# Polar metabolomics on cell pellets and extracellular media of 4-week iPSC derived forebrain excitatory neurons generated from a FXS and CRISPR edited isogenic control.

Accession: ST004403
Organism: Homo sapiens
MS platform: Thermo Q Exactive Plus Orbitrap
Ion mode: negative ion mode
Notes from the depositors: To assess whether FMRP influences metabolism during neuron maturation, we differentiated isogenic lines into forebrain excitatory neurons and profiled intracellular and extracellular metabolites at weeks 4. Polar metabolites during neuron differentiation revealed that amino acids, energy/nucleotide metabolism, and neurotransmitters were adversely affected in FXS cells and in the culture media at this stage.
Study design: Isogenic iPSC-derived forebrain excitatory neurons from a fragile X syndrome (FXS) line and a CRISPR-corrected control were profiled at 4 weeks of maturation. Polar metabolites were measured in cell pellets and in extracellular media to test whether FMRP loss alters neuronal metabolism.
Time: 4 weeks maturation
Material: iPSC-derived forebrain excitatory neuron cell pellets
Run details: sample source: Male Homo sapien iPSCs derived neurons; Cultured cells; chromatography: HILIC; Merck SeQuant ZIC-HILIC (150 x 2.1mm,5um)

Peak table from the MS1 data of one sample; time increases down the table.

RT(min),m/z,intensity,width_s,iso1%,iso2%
13.14,224.094,2.4e5,7,7,-
13.14,223.074,2.4e5,9,-,-
13.14,246.100,2.4e5,9,-,-
13.14,215.057,2.4e5,7,-,-
13.14,257.116,2.4e5,6,-,-
13.14,181.051,2.4e5,6,-,-
13.14,180.041,2.4e5,7,-,-
13.14,201.089,2.3e5,10,-,-
13.14,167.045,2.2e5,9,-,-
13.14,282.111,2.2e5,6,5,-
13.14,124.014,2.2e5,9,-,-
13.14,234.100,2.1e5,7,-,-
13.14,126.019,2.1e5,10,-,-
13.14,178.073,2.1e5,9,-,-
13.14,206.068,2.1e5,9,-,-
13.14,227.069,2.1e5,8,-,-
13.14,188.046,2.0e5,9,-,-
13.14,256.084,2.0e5,7,-,-
13.14,174.030,2.0e5,9,-,-
13.14,221.068,2.0e5,7,-,-
13.14,231.089,2.0e5,8,-,-
13.14,273.111,2.0e5,7,-,-
13.14,197.058,2.0e5,9,-,-
13.14,149.082,2.0e5,7,-,-
13.14,127.014,1.9e5,9,-,-
13.14,271.096,1.9e5,7,-,-
13.14,153.066,1.8e5,17,-,-
13.14,141.020,1.8e5,9,-,-
13.14,84.027,1.8e5,10,-,-
13.14,192.041,1.8e5,7,-,-
13.14,239.069,1.8e5,6,-,-
13.14,149.071,1.8e5,7,-,-
13.14,137.071,1.8e5,9,-,-
13.14,231.100,1.8e5,6,-,-
13.14,242.068,1.8e5,7,-,-
13.14,216.052,1.8e5,10,-,-
13.14,257.080,1.7e5,7,-,-
13.17,164.046,1.1e6,9,-,-
13.17,139.050,7.4e5,9,-,-
13.17,96.008,6.3e5,9,-,-
13.17,205.073,6.2e5,9,-,-
13.17,113.035,5.9e5,9,-,-
13.17,114.019,5.3e5,10,-,-
13.17,134.071,5.3e5,9,-,-
13.17,135.019,5.0e5,9,-,-
13.17,182.056,3.0e5,7,-,-
13.17,84.019,3.0e5,10,-,-
13.17,97.003,2.9e5,9,-,-
13.17,141.030,2.8e5,9,-,-
13.17,168.041,2.5e5,7,-,-
13.17,194.057,2.1e5,9,-,-
13.17,95.060,2.0e5,52,-,-
13.17,164.057,1.8e5,7,-,-
13.19,76.003,4.5e5,9,-,-
13.19,73.016,2.1e5,6,-,-
13.26,194.905,7.7e5,42,-,-
13.31,121.029,5.4e5,37,-,-
13.31,220.084,2.2e5,5,-,-
13.31,229.073,2.0e5,4,-,-
13.33,117.020,8.2e5,4,-,-
13.33,183.067,6.1e5,7,-,-
13.33,156.056,5.8e5,6,-,-
13.33,118.004,5.0e5,4,-,-
13.33,213.078,4.7e5,6,-,-
13.33,158.071,4.3e5,6,-,-
13.33,211.073,4.1e5,6,-,-
13.33,182.047,4.0e5,6,-,-
13.33,115.029,3.9e5,6,-,-
13.33,197.083,2.4e5,6,-,-
13.33,215.068,2.3e5,6,-,-
13.33,145.040,1.9e5,4,-,-
13.33,188.082,1.8e5,4,-,-
13.33,222.078,1.8e5,4,-,-
13.33,227.094,1.7e5,4,-,-
13.33,217.084,1.7e5,7,-,-
13.33,199.098,1.7e5,4,-,-
13.38,112.936,3.1e5,13,-,-
13.41,244.084,3.1e5,4,-,-
13.41,240.089,2.6e5,4,-,-
13.43,117.020,8.7e5,4,-,-
13.43,228.089,6.8e5,4,-,-
13.43,225.089,4.4e5,4,-,-
13.43,243.100,3.8e5,4,-,-
13.43,115.014,3.8e5,13,-,-
13.43,241.084,3.7e5,4,-,-
13.43,147.055,3.6e5,30,-,-
13.43,230.068,3.4e5,4,-,-
13.43,239.105,3.3e5,4,-,-
13.43,229.084,3.3e5,4,-,-
13.43,237.089,3.2e5,4,-,-
13.43,168.041,3.1e5,13,-,-
13.43,220.084,2.6e5,4,-,-
13.43,119.035,2.5e5,4,-,-
13.43,246.100,2.4e5,4,-,-
13.43,127.014,2.2e5,13,-,-
13.43,129.030,2.0e5,12,-,-
13.50,214.073,1.0e6,13,-,-
13.50,191.057,8.4e5,13,-,-
13.50,178.061,8.3e5,30,-,-
13.50,174.067,8.2e5,13,-,-
